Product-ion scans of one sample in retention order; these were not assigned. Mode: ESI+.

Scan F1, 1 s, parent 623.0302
269.9374 5
289.9419 5
331.9507 12
351.9620 9
352.9482 5
353.9568 6
373.9624 5
393.9684 17
413.9772 15
415.9751 16
455.9900 20
457.9868 6
475.9939 22
477.9892 36
540.0060 97
541.0026 10
558.0188 30
623.0324 100

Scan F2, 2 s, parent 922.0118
301.1392 4
621.9577 3
622.0245 4
646.8821 2
922.0131 100

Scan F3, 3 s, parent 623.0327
287.9494 5
289.9440 9
291.9405 6
331.9576 13
333.9519 5
351.9619 8
393.9707 21
413.9775 11
415.9706 15
455.9879 20
457.9735 5
475.9925 20
477.9911 41
478.9816 5
540.0056 96
541.0072 12
558.0174 33
623.0313 100

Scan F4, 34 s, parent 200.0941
100.0790 100
101.0798 12
136.0788 10
140.0704 7
153.1086 5
154.0860 12
183.0739 6

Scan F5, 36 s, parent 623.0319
204.9766 6
245.9354 5
289.9503 5
290.9264 6
291.9333 5
331.9497 16
351.9628 10
393.9700 21
413.9785 17
415.9676 15
455.9931 18
457.9840 5
475.9913 20
477.9897 37
540.0044 99
541.0057 11
558.0140 30
623.0351 100

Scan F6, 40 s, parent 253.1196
96.0858 6
98.0626 8
107.0398 6
107.0557 6
110.0759 15
120.0835 44
125.0735 7
136.0631 41
162.0935 7
166.0899 8
167.1216 16
181.1055 11
195.0797 7
195.1130 100
196.1084 15
210.0874 9
211.1481 11
253.1161 6

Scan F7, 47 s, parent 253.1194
98.0612 9
112.9632 7
120.0828 59
121.0854 8
135.0919 8
135.1030 9
136.0661 14
144.0800 8
147.1035 8
156.0599 7
164.0567 9
165.1365 9
166.0916 20
167.0967 7
167.1193 23
174.0894 9
195.1148 100
196.0994 8

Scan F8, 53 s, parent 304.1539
100.0770 6
110.0615 5
114.0683 5
115.0895 5
120.0861 6
132.1010 11
133.1035 6
136.0676 17
138.0611 5
141.0345 6
159.1171 11
175.0851 8
183.1104 5
200.1062 10
201.1084 6
217.1331 33
245.1279 100
246.1359 11

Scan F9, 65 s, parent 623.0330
289.9390 6
290.9250 6
329.9538 5
331.9542 12
349.9672 6
351.9606 9
353.9573 5
393.9693 26
413.9700 14
415.9690 16
455.9852 21
457.9851 9
475.9922 23
477.9904 40
540.0049 100
541.0115 11
558.0116 30
623.0325 93

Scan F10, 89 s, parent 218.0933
107.0508 37
118.0681 6
120.0797 9
121.0692 16
130.0687 10
131.0512 26
133.0534 56
144.0825 27
146.0623 63
147.0698 19
148.0428 7
148.0784 87
149.0777 13
175.0782 7
190.1012 10
203.0678 52
204.0689 10
218.0936 100

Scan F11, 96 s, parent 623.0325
287.9503 8
289.9404 6
290.9286 6
291.9415 6
331.9539 13
351.9644 8
353.9534 6
393.9684 26
413.9780 20
415.9720 15
455.9873 23
475.9964 23
477.9893 43
478.9919 6
540.0067 100
541.0087 13
558.0168 30
623.0320 94

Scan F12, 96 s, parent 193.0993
104.0535 5
106.9880 8
107.0521 10
119.0552 5
132.0938 6
135.0442 16
146.0628 5
147.0566 53
164.0755 5
175.0894 48
176.0847 8
193.1010 100

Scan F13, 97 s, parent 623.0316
269.9390 6
289.9434 10
291.9393 5
329.9598 5
331.9539 15
351.9608 10
353.9549 8
393.9697 31
413.9770 16
415.9696 15
455.9855 24
457.9839 8
475.9944 25
477.9893 44
540.0046 100
540.9985 12
558.0172 32
623.0330 92

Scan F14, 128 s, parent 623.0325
125.9939 7
289.9418 7
331.9539 14
333.9507 6
351.9607 9
353.9560 6
393.9715 25
413.9765 16
415.9713 18
455.9884 20
457.9787 6
475.9950 22
477.9914 37
478.9850 6
540.0065 100
541.0044 10
558.0136 33
623.0328 88

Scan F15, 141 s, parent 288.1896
121.0819 8
123.0704 32
129.1055 11
138.0927 7
143.1178 12
187.0941 9
198.0914 7
200.0981 6
201.0935 7
213.1052 7
229.1163 13
230.1167 26
245.1037 76
257.1022 24
258.1143 12
261.0987 100
262.1043 12
275.1132 55

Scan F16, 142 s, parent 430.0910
99.0611 15
108.0491 17
127.0521 9
131.0840 6
141.0228 7
148.0888 9
156.0137 100
160.0852 15
170.0482 6
174.0210 14
175.0511 7
188.0846 25
190.0960 12
201.1211 8
215.1391 8
245.0181 8
254.0601 96
373.1348 6

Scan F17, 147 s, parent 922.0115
126.0561 4
214.1678 4
243.1091 3
269.1260 6
301.0681 12
302.0768 5
328.9608 3
368.1364 5
373.1365 4
402.0877 4
549.1534 3
603.1691 3
677.9863 4
789.9943 7
922.0196 100

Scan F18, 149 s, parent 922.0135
145.0654 3
215.1435 3
229.1567 3
258.1465 3
284.0652 2
301.0727 26
302.0814 5
509.0875 2
620.4745 2
676.2676 3
677.9899 4
922.0131 100

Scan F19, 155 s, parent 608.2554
120.0810 6
173.0971 7
199.1067 5
235.1086 58
236.1069 5
245.1137 100
246.1159 14
263.1009 14
291.1476 8
346.1570 5

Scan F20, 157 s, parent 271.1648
140.0341 6
140.0727 100
141.0545 5
141.0758 5
184.0845 5
186.0891 5
208.1330 21
225.1590 8
229.1389 4
254.1355 27
255.1388 4

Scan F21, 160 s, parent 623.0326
287.9457 5
289.9366 6
331.9575 10
351.9603 10
353.9514 7
393.9699 19
395.9716 5
413.9739 14
415.9741 14
455.9855 17
457.9850 7
475.9953 22
477.9895 40
478.9864 6
540.0064 100
541.0094 14
558.0162 34
623.0304 90

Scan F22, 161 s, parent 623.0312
289.9442 9
290.9257 6
291.9343 5
331.9516 12
333.9509 6
351.9567 9
353.9559 5
393.9709 25
413.9781 17
415.9731 14
455.9850 22
457.9807 6
475.9942 19
477.9874 32
540.0055 100
541.0107 14
558.0183 34
623.0306 98

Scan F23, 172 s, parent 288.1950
96.0837 2
107.0507 4
130.0697 4
132.1050 3
157.0830 4
158.0616 3
181.0726 3
187.0859 3
218.0916 2
228.1087 7
229.1105 4
232.1098 4
243.1495 3
256.0991 14
261.0963 6
271.1967 3
273.1754 3
288.1953 100

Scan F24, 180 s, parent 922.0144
247.1293 3
278.0967 3
300.1552 4
337.1296 3
371.0753 3
377.1412 3
430.1925 3
446.1636 3
463.1982 4
469.0247 3
470.2617 3
563.2449 3
632.2738 3
649.8253 3
692.0805 3
767.1739 3
789.9929 4
922.0148 100

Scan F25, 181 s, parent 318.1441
120.0827 8
127.0912 9
132.0479 25
145.0802 39
146.0601 100
147.0651 10
158.0635 11
159.0862 8
173.0728 42
174.0551 11
174.0749 9
184.0328 10
186.0881 8
188.0690 14
226.1396 11
227.1213 15
255.1160 13
300.1339 8

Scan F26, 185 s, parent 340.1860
116.0732 47
136.0737 11
138.0559 11
140.0542 11
140.1049 10
156.0779 12
167.0842 12
183.1167 26
185.0726 100
186.0708 17
195.0548 10
197.1320 57
212.0830 12
213.0688 62
214.0672 13
235.1123 14
241.1079 51
297.1427 12

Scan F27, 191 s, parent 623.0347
204.9716 5
269.9354 6
289.9442 10
291.9387 6
329.9595 7
331.9535 14
351.9587 9
393.9695 29
413.9769 12
415.9685 15
455.9818 16
457.9840 8
475.9905 23
477.9852 40
540.0036 100
541.0087 11
558.0192 34
623.0316 98

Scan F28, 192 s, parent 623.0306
269.9387 6
287.9488 5
289.9440 8
329.9587 6
331.9525 13
351.9627 9
353.9565 7
393.9716 21
413.9742 15
415.9698 14
455.9885 19
457.9880 7
475.9947 23
477.9904 37
540.0062 100
541.0052 11
558.0168 35
623.0330 93

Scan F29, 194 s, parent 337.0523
151.0216 23
158.9783 25
160.9755 16
185.9879 43
186.9706 22
187.9828 25
188.9706 20
203.9979 100
205.0043 9
205.9939 60
207.0004 6
207.9837 6
215.0152 5
217.0089 5
261.0216 8
278.0371 5
294.1626 7
335.1265 5

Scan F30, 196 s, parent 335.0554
151.0205 26
153.0184 6
158.9770 36
160.9749 15
185.9893 56
186.9726 29
187.9845 28
188.9691 18
197.9876 6
203.9978 100
205.0021 9
205.9951 53
215.0139 8
217.0099 4
261.0155 9
263.0181 4
278.0305 4

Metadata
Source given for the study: animalia
Instrument: maXis
Preparation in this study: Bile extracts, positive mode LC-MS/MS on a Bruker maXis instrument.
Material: bile
Method: positive mode LC-MS/MS, maXis
Data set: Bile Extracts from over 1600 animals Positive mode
